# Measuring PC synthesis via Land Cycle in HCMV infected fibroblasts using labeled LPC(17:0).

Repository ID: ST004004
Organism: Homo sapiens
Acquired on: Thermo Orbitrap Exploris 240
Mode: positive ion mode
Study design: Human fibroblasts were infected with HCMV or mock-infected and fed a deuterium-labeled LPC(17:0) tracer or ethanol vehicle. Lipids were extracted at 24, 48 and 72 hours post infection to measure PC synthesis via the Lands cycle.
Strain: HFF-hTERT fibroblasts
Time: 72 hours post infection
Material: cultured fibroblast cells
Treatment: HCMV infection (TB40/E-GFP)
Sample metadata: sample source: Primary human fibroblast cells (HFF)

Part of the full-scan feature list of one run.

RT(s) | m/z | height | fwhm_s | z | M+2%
339 | 714.515 | 1.8e5 | 6 | - | -
339 | 420.348 | 1.7e5 | 6 | - | -
339 | 692.486 | 1.6e5 | 7 | - | -
339 | 423.268 | 1.6e5 | 7 | - | -
339 | 462.442 | 1.4e5 | 5 | - | -
339 | 769.574 | 8.9e5 | 5 | - | -
339 | 707.599 | 8.5e5 | 4 | 1 | -
339 | 249.258 | 6.3e5 | 5 | 1 | -
339 | 993.540 | 5.7e5 | 4 | 1 | 24
339 | 1080.918 | 4.1e5 | 5 | 1 | -
339 | 971.557 | 3.8e5 | 4 | 1 | -
339 | 415.358 | 3.7e5 | 6 | - | -
339 | 450.304 | 3.6e5 | 8 | - | -
339 | 768.577 | 3.5e5 | 5 | - | -
339 | 327.326 | 3.5e5 | 4 | - | -
339 | 1011.811 | 2.7e5 | 2 | - | -
339 | 807.592 | 2.7e5 | 5 | - | -
339 | 725.644 | 2.6e5 | 4 | - | -
339 | 423.214 | 2.0e5 | 48 | - | -
340 | 801.576 | 7.3e5 | 4 | 1 | -
340 | 725.610 | 5.9e5 | 3 | - | -
340 | 449.285 | 5.7e5 | 6 | - | -
340 | 693.455 | 4.5e5 | 3 | - | -
340 | 384.316 | 4.4e5 | 6 | - | -
340 | 798.698 | 4.2e5 | 4 | - | -
340 | 810.735 | 3.4e5 | 5 | - | -
340 | 809.609 | 3.2e5 | 6 | - | -
340 | 421.309 | 3.1e5 | 8 | - | -
340 | 770.535 | 2.5e5 | 2 | - | -
340 | 760.647 | 2.4e5 | 4 | - | -
340 | 869.564 | 2.4e5 | 3 | - | -
340 | 790.602 | 2.3e5 | 3 | - | -
340 | 386.344 | 1.8e5 | 4 | - | -
340 | 384.327 | 1.8e5 | 5 | - | -
340 | 502.410 | 1.3e5 | 8 | - | -
340 | 437.273 | 1.2e5 | 22 | - | -
340 | 419.262 | 1.1e5 | 6 | - | -
340 | 773.588 | 9.6e5 | 5 | - | -
340 | 714.624 | 9.5e5 | 4 | - | -
340 | 1467.241 | 8.7e5 | 4 | 1 | -
